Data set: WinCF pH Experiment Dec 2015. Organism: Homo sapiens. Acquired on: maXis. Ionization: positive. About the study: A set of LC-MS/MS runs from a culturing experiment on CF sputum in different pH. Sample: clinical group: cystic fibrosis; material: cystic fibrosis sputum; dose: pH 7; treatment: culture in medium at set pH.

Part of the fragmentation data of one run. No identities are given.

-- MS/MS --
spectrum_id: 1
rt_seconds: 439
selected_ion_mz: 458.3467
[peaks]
121.065 -- 100; 121.098 -- 13; 126.057 -- 15; 133.085 -- 56; 135.119 -- 14;
147.078 -- 33; 165.089 -- 44; 227.125 -- 21; 247.202 -- 44; 248.215 -- 20;
264.273 -- 23; 271.147 -- 16; 291.232 -- 18; 346.233 -- 14

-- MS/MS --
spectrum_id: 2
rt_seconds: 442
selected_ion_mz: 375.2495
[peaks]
97.067 -- 11; 121.098 -- 11; 139.029 -- 14; 141.069 -- 11; 149.099 -- 12;
161.026 -- 11; 174.101 -- 11; 184.077 -- 13; 192.968 -- 12; 194.094 -- 19;
223.164 -- 12; 249.111 -- 18; 359.341 -- 11; 375.249 -- 100

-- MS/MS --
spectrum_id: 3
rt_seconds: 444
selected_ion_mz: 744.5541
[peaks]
142.166 -- 8; 177.112 -- 9; 184.072 -- 100; 185.074 -- 13; 204.088 -- 14;
264.270 -- 11; 286.315 -- 9; 321.251 -- 9; 389.267 -- 9; 429.283 -- 10;
603.532 -- 40; 604.539 -- 35; 605.550 -- 18; 606.578 -- 9

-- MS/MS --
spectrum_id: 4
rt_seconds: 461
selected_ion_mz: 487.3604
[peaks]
112.112 -- 7; 124.998 -- 6; 145.058 -- 7; 176.129 -- 7; 247.010 -- 7;
264.277 -- 10; 270.315 -- 7; 301.021 -- 6; 326.338 -- 7; 327.006 -- 7;
342.217 -- 6; 369.345 -- 7; 444.323 -- 9; 487.358 -- 100

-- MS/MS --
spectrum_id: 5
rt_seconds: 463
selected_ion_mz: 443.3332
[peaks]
133.073 -- 15; 145.058 -- 12; 154.030 -- 13; 167.073 -- 15; 207.072 -- 10;
215.063 -- 10; 223.089 -- 10; 265.268 -- 10; 279.202 -- 15; 299.199 -- 11;
299.309 -- 10; 367.365 -- 24; 424.318 -- 13; 443.333 -- 100

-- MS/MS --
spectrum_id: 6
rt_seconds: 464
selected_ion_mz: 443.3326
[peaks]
103.052 -- 12; 111.055 -- 14; 139.071 -- 13; 164.151 -- 12; 184.073 -- 18;
254.137 -- 13; 259.035 -- 12; 264.278 -- 15; 271.313 -- 16; 275.174 -- 14;
281.695 -- 14; 296.293 -- 25; 337.203 -- 18; 443.333 -- 100

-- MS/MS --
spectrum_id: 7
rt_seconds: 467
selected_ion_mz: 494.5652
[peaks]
125.001 -- 4; 133.082 -- 4; 191.062 -- 4; 207.086 -- 4; 242.278 -- 8;
270.313 -- 6; 286.306 -- 4; 319.195 -- 4; 322.196 -- 4; 343.192 -- 4;
437.338 -- 5; 446.387 -- 4; 492.976 -- 4; 494.564 -- 100

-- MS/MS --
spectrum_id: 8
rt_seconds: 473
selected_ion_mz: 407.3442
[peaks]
135.120 -- 13; 136.068 -- 13; 145.111 -- 13; 178.918 -- 11; 184.073 -- 100;
264.267 -- 36; 265.268 -- 23; 313.200 -- 12; 337.201 -- 12; 347.185 -- 10;
349.217 -- 12; 368.398 -- 11; 376.778 -- 12; 405.324 -- 34

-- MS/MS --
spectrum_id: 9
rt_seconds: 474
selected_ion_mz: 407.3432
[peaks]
132.104 -- 10; 166.088 -- 9; 184.071 -- 100; 185.073 -- 13; 261.154 -- 9;
264.265 -- 49; 265.270 -- 16; 266.276 -- 9; 299.192 -- 8; 319.189 -- 20;
334.130 -- 9; 337.198 -- 10; 363.266 -- 9; 405.323 -- 16

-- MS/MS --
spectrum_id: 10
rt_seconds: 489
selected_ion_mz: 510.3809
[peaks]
151.147 -- 12; 184.075 -- 36; 233.077 -- 12; 243.092 -- 12; 254.007 -- 13;
286.302 -- 15; 293.167 -- 13; 363.280 -- 13; 364.281 -- 13; 451.331 -- 50;
452.339 -- 14; 453.333 -- 26; 508.545 -- 100; 510.382 -- 36

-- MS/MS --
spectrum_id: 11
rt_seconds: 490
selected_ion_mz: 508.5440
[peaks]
166.126 -- 17; 168.067 -- 15; 184.072 -- 32; 187.148 -- 16; 199.142 -- 14;
243.142 -- 15; 243.284 -- 18; 286.309 -- 16; 301.018 -- 14; 394.461 -- 14;
410.316 -- 15; 451.329 -- 28; 451.450 -- 14; 508.542 -- 100

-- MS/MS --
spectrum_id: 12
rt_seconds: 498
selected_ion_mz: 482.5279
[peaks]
96.086 -- 8; 182.054 -- 7; 199.056 -- 8; 240.268 -- 10; 254.281 -- 30;
255.282 -- 9; 258.278 -- 9; 283.313 -- 7; 313.277 -- 7; 341.305 -- 9;
464.519 -- 10; 465.513 -- 12; 467.386 -- 8; 482.528 -- 100

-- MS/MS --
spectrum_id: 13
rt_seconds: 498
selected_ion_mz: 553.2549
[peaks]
111.087 -- 7; 119.084 -- 10; 203.177 -- 7; 252.088 -- 7; 264.263 -- 8;
270.697 -- 7; 279.275 -- 10; 286.308 -- 8; 295.189 -- 7; 338.212 -- 7;
371.280 -- 7; 419.178 -- 9; 550.623 -- 7; 553.254 -- 100

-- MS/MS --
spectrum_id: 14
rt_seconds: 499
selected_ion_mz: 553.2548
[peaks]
98.986 -- 6; 119.085 -- 6; 127.056 -- 5; 167.147 -- 5; 233.217 -- 5;
264.270 -- 5; 270.274 -- 8; 286.306 -- 9; 313.182 -- 5; 409.371 -- 9;
419.183 -- 10; 495.243 -- 6; 551.638 -- 8; 553.255 -- 100

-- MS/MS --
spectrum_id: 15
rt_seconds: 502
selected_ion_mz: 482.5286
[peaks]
129.087 -- 14; 130.097 -- 8; 144.114 -- 8; 215.052 -- 11; 250.185 -- 8;
254.283 -- 32; 255.287 -- 13; 258.274 -- 10; 262.173 -- 8; 286.306 -- 24;
342.305 -- 11; 404.858 -- 9; 464.515 -- 11; 482.529 -- 100

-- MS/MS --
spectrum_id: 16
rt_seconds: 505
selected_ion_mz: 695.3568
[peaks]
184.072 -- 52; 210.118 -- 13; 222.170 -- 11; 230.040 -- 10; 413.266 -- 11;
491.340 -- 10; 526.194 -- 12; 551.510 -- 15; 581.245 -- 58; 582.245 -- 14;
637.304 -- 100; 638.304 -- 25; 639.307 -- 12; 659.295 -- 43

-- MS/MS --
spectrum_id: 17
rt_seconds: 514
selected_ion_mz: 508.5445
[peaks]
135.119 -- 7; 229.181 -- 7; 254.277 -- 9; 273.202 -- 7; 282.288 -- 8;
282.316 -- 13; 286.306 -- 9; 287.324 -- 7; 299.691 -- 7; 343.218 -- 7;
394.450 -- 7; 492.549 -- 9; 503.765 -- 7; 508.546 -- 100

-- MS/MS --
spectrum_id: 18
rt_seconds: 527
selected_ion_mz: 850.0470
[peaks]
54.997 -- 9; 111.116 -- 9; 124.999 -- 9; 175.141 -- 10; 184.071 -- 100;
204.091 -- 14; 489.333 -- 8; 537.325 -- 8; 661.611 -- 8; 690.581 -- 8;
753.596 -- 10; 794.602 -- 8; 808.016 -- 45; 846.631 -- 8

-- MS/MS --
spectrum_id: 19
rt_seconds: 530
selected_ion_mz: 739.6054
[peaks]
117.074 -- 4; 138.051 -- 4; 184.072 -- 100; 185.075 -- 19; 186.077 -- 16;
204.085 -- 5; 381.295 -- 30; 382.304 -- 14; 599.507 -- 4; 603.537 -- 6;
681.503 -- 4; 682.469 -- 5; 683.477 -- 8; 736.587 -- 4

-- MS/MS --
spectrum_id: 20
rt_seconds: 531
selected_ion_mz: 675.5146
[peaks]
160.074 -- 18; 177.090 -- 45; 178.092 -- 22; 184.073 -- 46; 263.092 -- 20;
285.233 -- 17; 292.334 -- 18; 314.282 -- 18; 319.231 -- 21; 321.238 -- 30;
381.298 -- 19; 535.538 -- 18; 615.585 -- 18; 675.516 -- 100

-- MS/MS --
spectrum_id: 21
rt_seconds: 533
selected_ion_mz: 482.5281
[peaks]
140.065 -- 3; 140.145 -- 3; 226.246 -- 4; 230.244 -- 5; 242.279 -- 4;
254.281 -- 15; 258.275 -- 12; 259.277 -- 7; 270.280 -- 6; 282.313 -- 8;
286.310 -- 4; 464.515 -- 7; 465.522 -- 4; 482.528 -- 100

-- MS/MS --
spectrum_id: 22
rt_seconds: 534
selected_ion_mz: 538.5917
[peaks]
100.091 -- 8; 169.127 -- 8; 181.127 -- 8; 184.070 -- 9; 249.230 -- 7;
259.124 -- 8; 282.315 -- 8; 286.309 -- 16; 397.365 -- 17; 520.574 -- 12;
536.403 -- 8; 536.573 -- 8; 536.627 -- 9; 538.590 -- 100

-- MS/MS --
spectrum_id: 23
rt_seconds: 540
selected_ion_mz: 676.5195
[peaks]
119.083 -- 12; 124.091 -- 15; 152.156 -- 15; 167.094 -- 14; 342.257 -- 13;
367.311 -- 13; 375.294 -- 19; 403.335 -- 15; 407.139 -- 32; 407.187 -- 19;
408.229 -- 13; 548.395 -- 13; 674.253 -- 13; 676.518 -- 100

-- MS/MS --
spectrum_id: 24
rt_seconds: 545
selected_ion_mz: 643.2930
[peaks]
161.130 -- 8; 171.061 -- 10; 225.188 -- 9; 245.064 -- 9; 252.164 -- 10;
258.287 -- 9; 271.316 -- 9; 284.264 -- 10; 286.315 -- 18; 291.109 -- 8;
539.585 -- 8; 641.345 -- 8; 641.606 -- 8; 643.290 -- 100

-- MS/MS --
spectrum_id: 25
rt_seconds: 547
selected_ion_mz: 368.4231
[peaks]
95.091 -- 11; 105.074 -- 12; 130.126 -- 10; 147.120 -- 10; 169.083 -- 10;
169.112 -- 11; 184.072 -- 14; 224.115 -- 10; 254.244 -- 10; 268.266 -- 11;
270.286 -- 10; 324.320 -- 17; 352.355 -- 11; 368.424 -- 100

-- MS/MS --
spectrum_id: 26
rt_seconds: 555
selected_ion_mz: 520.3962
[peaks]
184.070 -- 11; 253.156 -- 11; 254.245 -- 100; 255.251 -- 14; 268.298 -- 12;
282.273 -- 16; 287.140 -- 14; 326.338 -- 12; 404.162 -- 11; 449.341 -- 10;
464.524 -- 12; 473.344 -- 12; 477.814 -- 11; 520.397 -- 58

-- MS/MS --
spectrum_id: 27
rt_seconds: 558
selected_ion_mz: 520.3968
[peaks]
109.099 -- 11; 166.170 -- 10; 182.158 -- 10; 183.206 -- 10; 254.246 -- 100;
255.253 -- 24; 264.263 -- 13; 268.158 -- 10; 296.359 -- 12; 326.280 -- 10;
501.443 -- 11; 506.379 -- 10; 518.371 -- 10; 520.397 -- 50

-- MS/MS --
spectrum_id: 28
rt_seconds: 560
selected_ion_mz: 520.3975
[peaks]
220.095 -- 9; 239.208 -- 10; 254.246 -- 100; 255.250 -- 24; 267.112 -- 11;
267.148 -- 12; 267.277 -- 9; 270.320 -- 11; 326.263 -- 9; 397.385 -- 10;
405.294 -- 10; 461.431 -- 9; 481.249 -- 10; 520.395 -- 56

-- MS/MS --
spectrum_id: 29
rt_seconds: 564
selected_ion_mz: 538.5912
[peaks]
138.053 -- 4; 168.069 -- 4; 264.273 -- 7; 282.314 -- 17; 283.313 -- 5;
286.309 -- 12; 367.227 -- 4; 476.381 -- 4; 495.299 -- 31; 496.298 -- 16;
520.587 -- 4; 535.359 -- 4; 536.612 -- 16; 538.591 -- 100

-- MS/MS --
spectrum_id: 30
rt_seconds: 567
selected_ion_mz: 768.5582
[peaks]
146.986 -- 5; 164.008 -- 6; 184.072 -- 100; 186.074 -- 7; 341.307 -- 10;
509.543 -- 4; 625.519 -- 6; 627.535 -- 18; 628.537 -- 11; 629.551 -- 8;
666.481 -- 5; 707.509 -- 4; 711.517 -- 4; 766.583 -- 5

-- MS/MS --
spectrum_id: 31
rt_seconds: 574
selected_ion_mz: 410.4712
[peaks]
96.083 -- 4; 98.096 -- 3; 107.088 -- 4; 124.999 -- 5; 132.100 -- 4;
184.073 -- 15; 184.207 -- 4; 214.250 -- 4; 242.279 -- 5; 264.268 -- 13;
265.273 -- 3; 390.405 -- 5; 408.340 -- 4; 410.470 -- 100

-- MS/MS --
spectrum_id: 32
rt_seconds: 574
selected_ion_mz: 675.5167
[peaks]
111.120 -- 14; 137.139 -- 13; 165.113 -- 13; 166.095 -- 14; 263.204 -- 13;
284.250 -- 13; 286.292 -- 14; 286.336 -- 13; 338.343 -- 18; 360.316 -- 12;
377.265 -- 19; 536.502 -- 56; 537.502 -- 16; 675.515 -- 100

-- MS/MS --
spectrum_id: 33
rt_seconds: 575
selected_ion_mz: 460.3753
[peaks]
105.069 -- 12; 122.094 -- 12; 124.088 -- 16; 130.165 -- 15; 161.023 -- 15;
273.215 -- 12; 356.375 -- 13; 401.190 -- 13; 412.295 -- 13; 418.327 -- 84;
419.331 -- 26; 420.396 -- 14; 458.471 -- 39; 460.376 -- 100

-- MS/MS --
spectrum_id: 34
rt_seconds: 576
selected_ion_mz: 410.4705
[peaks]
105.068 -- 4; 111.083 -- 3; 125.000 -- 6; 161.071 -- 4; 167.137 -- 3;
184.069 -- 12; 242.283 -- 5; 260.785 -- 3; 264.270 -- 4; 265.272 -- 4;
301.137 -- 6; 345.250 -- 3; 363.249 -- 4; 410.471 -- 100

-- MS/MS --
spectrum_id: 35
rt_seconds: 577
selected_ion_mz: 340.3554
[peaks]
88.082 -- 7; 98.108 -- 9; 125.001 -- 8; 130.122 -- 8; 133.079 -- 8;
133.105 -- 8; 184.077 -- 7; 186.191 -- 7; 198.010 -- 8; 264.265 -- 8;
284.293 -- 17; 320.329 -- 7; 338.333 -- 10; 340.355 -- 100

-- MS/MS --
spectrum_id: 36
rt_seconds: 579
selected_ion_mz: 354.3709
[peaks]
65.022 -- 16; 96.083 -- 16; 100.078 -- 16; 124.999 -- 78; 177.162 -- 23;
184.073 -- 100; 185.075 -- 16; 264.265 -- 90; 265.269 -- 26; 284.294 -- 42;
300.290 -- 30; 324.330 -- 16; 338.339 -- 20; 354.371 -- 27

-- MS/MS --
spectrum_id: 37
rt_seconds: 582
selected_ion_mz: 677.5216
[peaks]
142.027 -- 17; 166.098 -- 13; 249.180 -- 15; 282.119 -- 15; 286.307 -- 21;
289.249 -- 15; 298.309 -- 15; 482.519 -- 18; 495.429 -- 15; 536.500 -- 100;
537.505 -- 31; 538.514 -- 38; 539.532 -- 22; 675.513 -- 65

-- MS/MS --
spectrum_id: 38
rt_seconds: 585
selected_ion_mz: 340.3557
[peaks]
93.073 -- 6; 104.049 -- 7; 105.037 -- 5; 111.114 -- 5; 124.996 -- 6;
125.012 -- 6; 133.102 -- 5; 139.137 -- 5; 226.029 -- 7; 240.230 -- 11;
268.297 -- 7; 322.335 -- 5; 338.354 -- 6; 340.357 -- 100

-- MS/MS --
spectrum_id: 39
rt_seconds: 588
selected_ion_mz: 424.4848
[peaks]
95.088 -- 20; 118.082 -- 15; 121.065 -- 13; 123.079 -- 17; 184.071 -- 13;
218.188 -- 11; 265.085 -- 11; 270.315 -- 13; 282.336 -- 11; 308.327 -- 11;
320.247 -- 14; 382.414 -- 11; 408.430 -- 11; 424.486 -- 100

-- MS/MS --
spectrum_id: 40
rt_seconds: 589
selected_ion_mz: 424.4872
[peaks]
95.088 -- 12; 140.088 -- 12; 149.135 -- 12; 184.072 -- 20; 214.252 -- 10;
264.276 -- 17; 268.263 -- 11; 350.299 -- 10; 351.264 -- 11; 357.273 -- 10;
364.084 -- 10; 365.257 -- 10; 407.338 -- 11; 424.487 -- 100

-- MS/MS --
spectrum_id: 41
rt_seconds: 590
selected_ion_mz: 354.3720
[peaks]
100.076 -- 11; 102.094 -- 24; 114.129 -- 12; 116.105 -- 11; 125.002 -- 19;
137.095 -- 14; 144.162 -- 10; 158.156 -- 10; 172.166 -- 17; 184.073 -- 54;
264.267 -- 35; 265.280 -- 12; 284.292 -- 69; 354.371 -- 100

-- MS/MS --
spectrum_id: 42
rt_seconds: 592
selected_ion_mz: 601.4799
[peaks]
166.088 -- 10; 174.051 -- 10; 233.123 -- 10; 312.296 -- 10; 313.270 -- 11;
313.334 -- 10; 321.236 -- 46; 322.248 -- 13; 322.760 -- 12; 405.374 -- 11;
543.355 -- 10; 545.336 -- 10; 599.487 -- 11; 601.478 -- 100

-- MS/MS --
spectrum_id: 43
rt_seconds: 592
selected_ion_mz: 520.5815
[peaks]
135.006 -- 10; 175.155 -- 10; 237.104 -- 9; 240.264 -- 16; 268.294 -- 14;
284.277 -- 10; 322.208 -- 11; 431.222 -- 10; 464.517 -- 12; 473.398 -- 13;
478.527 -- 12; 482.523 -- 10; 518.504 -- 20; 520.578 -- 100

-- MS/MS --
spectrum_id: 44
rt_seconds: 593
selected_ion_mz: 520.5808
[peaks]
97.071 -- 8; 109.101 -- 9; 112.114 -- 8; 120.083 -- 9; 254.243 -- 10;
264.264 -- 8; 266.251 -- 9; 268.308 -- 9; 271.326 -- 8; 308.213 -- 8;
417.377 -- 8; 482.532 -- 9; 518.422 -- 14; 520.583 -- 100

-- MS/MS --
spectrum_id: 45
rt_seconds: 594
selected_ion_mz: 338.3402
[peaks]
107.059 -- 14; 111.066 -- 14; 113.059 -- 14; 125.019 -- 12; 125.072 -- 18;
125.100 -- 15; 163.106 -- 12; 170.083 -- 12; 177.096 -- 15; 183.118 -- 14;
217.067 -- 15; 293.134 -- 16; 298.090 -- 12; 338.341 -- 100

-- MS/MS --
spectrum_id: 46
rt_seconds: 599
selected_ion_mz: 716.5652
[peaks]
184.072 -- 55; 252.268 -- 27; 264.266 -- 100; 265.267 -- 25; 272.256 -- 21;
282.277 -- 22; 506.491 -- 26; 518.491 -- 50; 519.497 -- 34; 520.503 -- 20;
536.504 -- 52; 575.504 -- 52; 576.509 -- 34; 577.518 -- 62

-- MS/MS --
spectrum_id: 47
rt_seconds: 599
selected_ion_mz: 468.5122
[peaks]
155.143 -- 13; 203.029 -- 15; 244.265 -- 14; 254.288 -- 17; 255.284 -- 17;
258.276 -- 20; 270.316 -- 12; 326.305 -- 11; 367.388 -- 12; 394.369 -- 12;
450.501 -- 22; 451.508 -- 21; 466.533 -- 26; 468.513 -- 100

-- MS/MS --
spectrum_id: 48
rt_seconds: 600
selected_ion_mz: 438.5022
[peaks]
132.101 -- 18; 163.109 -- 3; 174.147 -- 5; 174.871 -- 3; 184.989 -- 3;
186.221 -- 4; 214.246 -- 4; 228.199 -- 3; 242.290 -- 3; 284.291 -- 3;
286.305 -- 3; 436.394 -- 9; 436.482 -- 4; 438.504 -- 100

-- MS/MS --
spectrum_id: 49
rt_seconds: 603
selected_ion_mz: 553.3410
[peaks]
254.284 -- 22; 282.282 -- 13; 282.311 -- 38; 283.315 -- 22; 441.228 -- 22;
493.550 -- 16; 497.278 -- 100; 498.275 -- 20; 499.289 -- 13; 508.548 -- 26;
509.559 -- 23; 550.620 -- 51; 551.583 -- 19; 551.634 -- 16

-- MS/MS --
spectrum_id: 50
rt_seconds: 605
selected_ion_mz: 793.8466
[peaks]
121.074 -- 6; 143.085 -- 6; 146.982 -- 11; 164.008 -- 16; 184.072 -- 62;
185.075 -- 11; 215.185 -- 6; 508.545 -- 100; 509.548 -- 31; 606.557 -- 8;
650.530 -- 8; 654.566 -- 6; 733.513 -- 7; 790.541 -- 7

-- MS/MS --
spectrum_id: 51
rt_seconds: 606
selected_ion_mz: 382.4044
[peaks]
112.112 -- 22; 152.139 -- 18; 172.165 -- 19; 191.068 -- 22; 214.254 -- 17;
231.112 -- 20; 245.141 -- 23; 259.151 -- 29; 315.210 -- 100; 316.214 -- 22;
317.205 -- 22; 342.225 -- 47; 343.228 -- 31; 344.220 -- 25

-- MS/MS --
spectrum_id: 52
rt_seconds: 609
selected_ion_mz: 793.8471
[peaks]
124.089 -- 15; 164.005 -- 6; 184.074 -- 74; 185.078 -- 11; 186.076 -- 8;
508.545 -- 100; 509.549 -- 31; 510.546 -- 23; 649.525 -- 7; 655.599 -- 7;
666.477 -- 7; 725.568 -- 6; 790.644 -- 6; 791.544 -- 11

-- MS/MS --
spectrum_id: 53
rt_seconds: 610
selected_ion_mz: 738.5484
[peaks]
120.964 -- 6; 164.007 -- 36; 184.072 -- 100; 185.075 -- 15; 186.078 -- 8;
577.512 -- 5; 599.500 -- 4; 601.506 -- 6; 695.467 -- 4; 697.476 -- 6;
734.831 -- 4; 735.514 -- 5; 735.570 -- 7; 738.549 -- 50

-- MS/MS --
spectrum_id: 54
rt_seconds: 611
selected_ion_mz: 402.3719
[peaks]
105.071 -- 12; 114.095 -- 15; 132.080 -- 12; 134.088 -- 13; 150.090 -- 100;
151.092 -- 13; 177.133 -- 13; 184.068 -- 12; 221.069 -- 12; 290.000 -- 11;
311.304 -- 11; 400.319 -- 12; 400.383 -- 24; 402.371 -- 55

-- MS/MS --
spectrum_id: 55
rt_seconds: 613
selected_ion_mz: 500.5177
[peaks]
132.102 -- 13; 133.066 -- 13; 226.251 -- 12; 230.113 -- 12; 240.273 -- 13;
255.288 -- 30; 286.312 -- 13; 308.336 -- 12; 440.243 -- 12; 479.542 -- 13;
497.549 -- 26; 498.497 -- 14; 498.553 -- 45; 500.515 -- 100

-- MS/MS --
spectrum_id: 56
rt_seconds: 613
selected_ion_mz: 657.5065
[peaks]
111.118 -- 16; 238.183 -- 16; 266.271 -- 15; 282.286 -- 14; 319.305 -- 19;
347.011 -- 15; 400.418 -- 15; 413.285 -- 15; 436.480 -- 14; 512.463 -- 14;
530.435 -- 14; 655.530 -- 19; 655.569 -- 21; 657.509 -- 100

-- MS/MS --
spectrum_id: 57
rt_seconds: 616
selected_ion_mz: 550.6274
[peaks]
137.137 -- 14; 254.286 -- 30; 268.297 -- 14; 269.301 -- 18; 270.310 -- 16;
282.310 -- 45; 492.548 -- 19; 493.553 -- 13; 506.560 -- 17; 508.545 -- 55;
509.549 -- 28; 532.541 -- 13; 548.420 -- 14; 550.629 -- 100

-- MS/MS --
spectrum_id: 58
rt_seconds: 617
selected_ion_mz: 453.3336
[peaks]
151.152 -- 16; 153.072 -- 13; 187.036 -- 100; 188.042 -- 24; 226.248 -- 29;
244.256 -- 13; 254.283 -- 12; 258.121 -- 12; 258.277 -- 18; 307.140 -- 11;
338.370 -- 12; 364.350 -- 11; 395.391 -- 18; 395.461 -- 15

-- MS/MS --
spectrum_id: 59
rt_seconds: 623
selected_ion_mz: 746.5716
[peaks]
125.004 -- 11; 164.008 -- 13; 184.072 -- 100; 185.075 -- 20; 300.959 -- 9;
339.298 -- 15; 341.305 -- 14; 602.538 -- 9; 603.537 -- 26; 604.540 -- 13;
605.550 -- 69; 606.553 -- 35; 607.556 -- 10; 704.482 -- 9

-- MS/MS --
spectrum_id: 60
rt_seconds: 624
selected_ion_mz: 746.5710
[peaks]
142.031 -- 8; 164.008 -- 11; 165.172 -- 8; 184.072 -- 100; 185.077 -- 8;
266.167 -- 7; 422.294 -- 7; 603.535 -- 21; 604.537 -- 17; 605.549 -- 52;
606.552 -- 33; 743.592 -- 9; 743.691 -- 8; 744.848 -- 8

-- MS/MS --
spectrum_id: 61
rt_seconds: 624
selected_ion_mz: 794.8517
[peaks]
164.008 -- 16; 184.070 -- 33; 205.102 -- 6; 286.308 -- 12; 295.227 -- 5;
327.226 -- 6; 374.432 -- 7; 403.359 -- 7; 507.270 -- 6; 508.544 -- 100;
509.548 -- 35; 510.556 -- 16; 510.602 -- 5; 655.551 -- 5

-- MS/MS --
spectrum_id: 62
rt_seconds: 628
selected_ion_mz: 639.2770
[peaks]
147.113 -- 18; 159.078 -- 22; 215.141 -- 18; 223.049 -- 18; 243.171 -- 13;
271.200 -- 20; 272.205 -- 17; 279.111 -- 100; 280.113 -- 20; 287.308 -- 14;
335.175 -- 28; 336.175 -- 13; 508.542 -- 61; 509.547 -- 21

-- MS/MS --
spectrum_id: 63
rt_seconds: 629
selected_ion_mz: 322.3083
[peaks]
110.062 -- 16; 126.088 -- 13; 149.024 -- 11; 149.092 -- 10; 162.120 -- 12;
170.186 -- 11; 201.150 -- 15; 213.114 -- 11; 221.137 -- 11; 242.095 -- 11;
248.985 -- 17; 257.166 -- 11; 293.242 -- 13; 322.308 -- 100

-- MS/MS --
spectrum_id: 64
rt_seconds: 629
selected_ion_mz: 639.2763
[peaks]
147.115 -- 18; 159.079 -- 16; 193.041 -- 14; 213.162 -- 16; 215.140 -- 37;
223.050 -- 57; 224.056 -- 14; 271.204 -- 64; 279.114 -- 100; 280.115 -- 23;
335.177 -- 29; 336.180 -- 16; 508.543 -- 51; 509.547 -- 16

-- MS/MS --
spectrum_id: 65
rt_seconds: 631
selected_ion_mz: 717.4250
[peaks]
184.070 -- 40; 239.234 -- 14; 265.257 -- 12; 307.192 -- 10; 313.275 -- 17;
388.103 -- 10; 438.505 -- 13; 497.279 -- 100; 498.284 -- 38; 575.506 -- 56;
576.504 -- 21; 577.515 -- 44; 578.530 -- 13; 717.421 -- 51

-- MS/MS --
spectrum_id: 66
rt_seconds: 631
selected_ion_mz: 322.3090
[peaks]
96.083 -- 12; 97.053 -- 13; 110.061 -- 12; 126.034 -- 10; 135.117 -- 10;
151.106 -- 10; 168.087 -- 11; 198.111 -- 14; 239.113 -- 11; 241.112 -- 17;
267.164 -- 14; 320.167 -- 11; 320.343 -- 11; 322.309 -- 100

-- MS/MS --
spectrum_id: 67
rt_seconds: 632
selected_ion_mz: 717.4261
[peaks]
164.011 -- 7; 184.073 -- 26; 227.155 -- 5; 243.137 -- 12; 313.269 -- 8;
438.496 -- 7; 497.279 -- 100; 498.282 -- 19; 499.285 -- 13; 575.506 -- 26;
576.507 -- 10; 577.518 -- 25; 578.523 -- 11; 717.430 -- 29

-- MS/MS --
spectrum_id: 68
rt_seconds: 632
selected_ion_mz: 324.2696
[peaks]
94.042 -- 13; 107.088 -- 12; 109.097 -- 11; 121.065 -- 13; 186.224 -- 14;
193.087 -- 12; 224.100 -- 14; 231.154 -- 11; 238.097 -- 13; 308.161 -- 13;
309.167 -- 12; 322.257 -- 11; 322.311 -- 12; 324.271 -- 100

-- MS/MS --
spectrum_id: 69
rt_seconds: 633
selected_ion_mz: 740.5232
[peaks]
164.007 -- 100; 165.014 -- 19; 166.016 -- 22; 184.073 -- 31; 283.300 -- 19;
475.287 -- 19; 480.511 -- 33; 577.519 -- 19; 597.481 -- 34; 598.502 -- 19;
601.516 -- 20; 603.531 -- 20; 738.541 -- 38; 740.525 -- 28

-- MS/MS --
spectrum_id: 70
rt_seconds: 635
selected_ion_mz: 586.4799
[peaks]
105.073 -- 17; 110.073 -- 13; 124.088 -- 23; 133.096 -- 13; 139.153 -- 16;
177.107 -- 14; 180.184 -- 15; 252.264 -- 14; 298.319 -- 16; 381.295 -- 13;
525.437 -- 15; 583.460 -- 17; 583.590 -- 17; 586.480 -- 100

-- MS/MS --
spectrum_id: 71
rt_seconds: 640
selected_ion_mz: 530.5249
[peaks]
120.962 -- 14; 124.086 -- 14; 125.016 -- 15; 136.089 -- 16; 165.095 -- 15;
172.110 -- 15; 241.220 -- 28; 294.267 -- 15; 339.284 -- 14; 361.168 -- 15;
407.276 -- 14; 528.451 -- 17; 528.544 -- 20; 530.524 -- 100

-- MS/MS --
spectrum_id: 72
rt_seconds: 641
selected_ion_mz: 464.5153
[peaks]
111.087 -- 17; 142.062 -- 15; 167.044 -- 15; 171.136 -- 18; 196.126 -- 14;
200.234 -- 14; 209.077 -- 17; 210.117 -- 16; 240.284 -- 15; 242.255 -- 14;
264.276 -- 15; 270.321 -- 14; 330.202 -- 14; 464.515 -- 100

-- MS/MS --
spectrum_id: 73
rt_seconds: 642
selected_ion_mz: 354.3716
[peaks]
97.100 -- 11; 102.091 -- 15; 113.118 -- 23; 114.084 -- 10; 124.998 -- 12;
133.102 -- 10; 149.135 -- 11; 159.114 -- 11; 200.105 -- 15; 264.259 -- 14;
284.304 -- 18; 296.157 -- 10; 336.365 -- 11; 354.371 -- 100

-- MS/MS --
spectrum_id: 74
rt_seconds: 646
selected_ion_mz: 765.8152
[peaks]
120.964 -- 4; 164.005 -- 10; 184.072 -- 29; 189.163 -- 4; 239.239 -- 6;
356.067 -- 4; 480.513 -- 100; 481.413 -- 5; 481.517 -- 45; 482.517 -- 12;
508.544 -- 8; 627.540 -- 5; 762.602 -- 5; 763.650 -- 3

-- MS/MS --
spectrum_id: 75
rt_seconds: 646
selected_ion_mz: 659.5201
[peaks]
120.966 -- 11; 171.152 -- 14; 176.155 -- 12; 217.140 -- 13; 268.116 -- 12;
321.239 -- 12; 357.171 -- 12; 454.890 -- 11; 656.515 -- 11; 657.503 -- 34;
657.581 -- 15; 657.617 -- 15; 657.654 -- 12; 659.522 -- 100

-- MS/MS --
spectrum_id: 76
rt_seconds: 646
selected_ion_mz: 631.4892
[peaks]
122.096 -- 19; 124.087 -- 46; 137.065 -- 21; 141.071 -- 19; 183.066 -- 23;
271.162 -- 19; 317.204 -- 30; 322.306 -- 19; 411.234 -- 23; 488.387 -- 19;
629.367 -- 40; 629.471 -- 47; 629.632 -- 27; 631.488 -- 100

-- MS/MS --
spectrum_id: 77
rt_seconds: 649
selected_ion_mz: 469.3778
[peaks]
226.252 -- 57; 240.266 -- 100; 241.271 -- 60; 244.262 -- 68; 254.281 -- 83;
255.281 -- 44; 272.291 -- 40; 287.173 -- 63; 450.501 -- 46; 466.494 -- 53;
466.532 -- 64; 467.498 -- 51; 467.537 -- 54; 469.376 -- 48

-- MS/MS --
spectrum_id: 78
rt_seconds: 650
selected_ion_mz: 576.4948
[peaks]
98.075 -- 11; 254.288 -- 18; 268.299 -- 13; 282.312 -- 15; 284.296 -- 14;
347.340 -- 11; 480.504 -- 23; 515.469 -- 15; 520.578 -- 32; 573.364 -- 11;
574.400 -- 17; 574.484 -- 11; 574.604 -- 11; 576.499 -- 100

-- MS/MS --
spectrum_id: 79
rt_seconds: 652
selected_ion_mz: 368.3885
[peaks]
101.070 -- 32; 111.118 -- 32; 121.058 -- 42; 130.120 -- 32; 147.079 -- 40;
149.133 -- 35; 223.095 -- 35; 256.262 -- 32; 270.285 -- 33; 285.297 -- 35;
324.328 -- 80; 325.330 -- 56; 329.214 -- 32; 368.385 -- 100

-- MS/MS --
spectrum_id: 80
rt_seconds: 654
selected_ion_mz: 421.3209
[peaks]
95.085 -- 9; 129.081 -- 12; 148.033 -- 10; 148.977 -- 10; 172.177 -- 12;
181.116 -- 12; 182.967 -- 10; 197.127 -- 11; 205.122 -- 15; 307.303 -- 9;
319.166 -- 10; 334.344 -- 9; 419.308 -- 10; 421.323 -- 100

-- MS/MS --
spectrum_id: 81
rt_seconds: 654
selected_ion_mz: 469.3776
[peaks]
226.252 -- 38; 240.264 -- 32; 242.248 -- 19; 244.262 -- 34; 254.242 -- 20;
254.282 -- 43; 255.252 -- 19; 287.172 -- 29; 334.184 -- 16; 450.507 -- 19;
466.535 -- 44; 467.271 -- 19; 467.536 -- 100; 469.374 -- 28

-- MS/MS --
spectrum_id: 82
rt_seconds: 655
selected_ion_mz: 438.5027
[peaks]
97.101 -- 9; 123.039 -- 8; 142.164 -- 11; 163.116 -- 8; 177.165 -- 9;
186.182 -- 9; 187.224 -- 11; 226.249 -- 9; 237.116 -- 11; 240.267 -- 8;
242.286 -- 18; 284.304 -- 10; 361.346 -- 11; 438.504 -- 100

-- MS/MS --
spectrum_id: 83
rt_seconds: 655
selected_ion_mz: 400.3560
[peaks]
99.115 -- 5; 118.063 -- 7; 134.028 -- 5; 139.148 -- 5; 153.057 -- 6;
181.073 -- 5; 251.119 -- 5; 255.152 -- 6; 287.082 -- 5; 354.254 -- 5;
362.189 -- 6; 386.850 -- 5; 398.423 -- 5; 400.356 -- 100

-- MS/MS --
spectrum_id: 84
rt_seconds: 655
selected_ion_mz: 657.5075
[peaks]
120.966 -- 16; 141.095 -- 18; 236.131 -- 16; 266.273 -- 15; 289.173 -- 15;
300.278 -- 19; 317.212 -- 15; 320.236 -- 15; 339.284 -- 18; 560.560 -- 15;
613.498 -- 15; 655.565 -- 17; 655.596 -- 24; 657.506 -- 100

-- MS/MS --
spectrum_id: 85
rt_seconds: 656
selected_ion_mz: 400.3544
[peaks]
95.086 -- 7; 115.054 -- 6; 124.087 -- 5; 161.127 -- 5; 163.124 -- 6;
176.063 -- 7; 177.165 -- 7; 241.270 -- 6; 267.141 -- 5; 269.221 -- 5;
301.235 -- 7; 363.325 -- 5; 397.313 -- 8; 400.358 -- 100

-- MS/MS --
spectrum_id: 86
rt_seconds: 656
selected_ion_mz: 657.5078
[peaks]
123.112 -- 11; 135.082 -- 11; 136.061 -- 9; 235.228 -- 11; 244.228 -- 9;
264.265 -- 25; 266.271 -- 12; 283.108 -- 9; 286.107 -- 10; 319.229 -- 14;
552.512 -- 12; 655.436 -- 9; 655.607 -- 13; 657.506 -- 100

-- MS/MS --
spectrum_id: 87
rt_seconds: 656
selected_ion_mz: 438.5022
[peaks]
123.121 -- 9; 150.130 -- 10; 153.136 -- 11; 165.167 -- 12; 175.144 -- 10;
242.249 -- 11; 244.072 -- 11; 283.316 -- 11; 310.360 -- 11; 327.236 -- 10;
349.355 -- 11; 408.425 -- 10; 418.307 -- 10; 438.500 -- 100

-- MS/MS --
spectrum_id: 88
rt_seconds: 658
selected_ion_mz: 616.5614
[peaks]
121.063 -- 15; 159.117 -- 17; 216.921 -- 22; 308.302 -- 24; 325.315 -- 18;
336.329 -- 28; 346.348 -- 17; 522.235 -- 17; 523.222 -- 16; 559.499 -- 22;
613.571 -- 50; 614.566 -- 20; 614.638 -- 27; 616.561 -- 100

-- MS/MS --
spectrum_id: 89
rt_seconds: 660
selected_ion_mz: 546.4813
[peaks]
110.106 -- 13; 111.118 -- 14; 121.103 -- 15; 197.083 -- 14; 262.247 -- 13;
282.238 -- 14; 285.273 -- 16; 293.045 -- 15; 297.269 -- 13; 459.426 -- 16;
466.312 -- 13; 501.383 -- 16; 504.372 -- 13; 546.480 -- 100

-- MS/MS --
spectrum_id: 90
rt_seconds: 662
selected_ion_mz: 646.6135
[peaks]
123.119 -- 16; 252.272 -- 27; 262.249 -- 72; 264.269 -- 100; 265.270 -- 20;
280.260 -- 20; 282.275 -- 49; 283.284 -- 20; 335.232 -- 16; 522.606 -- 16;
610.594 -- 22; 643.621 -- 20; 644.599 -- 23; 646.609 -- 16

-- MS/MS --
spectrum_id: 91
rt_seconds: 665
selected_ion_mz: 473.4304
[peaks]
132.100 -- 20; 133.982 -- 15; 193.012 -- 18; 197.211 -- 16; 221.012 -- 17;
318.194 -- 17; 355.730 -- 16; 408.381 -- 17; 456.431 -- 15; 470.356 -- 16;
470.431 -- 17; 471.374 -- 20; 471.414 -- 31; 473.432 -- 100
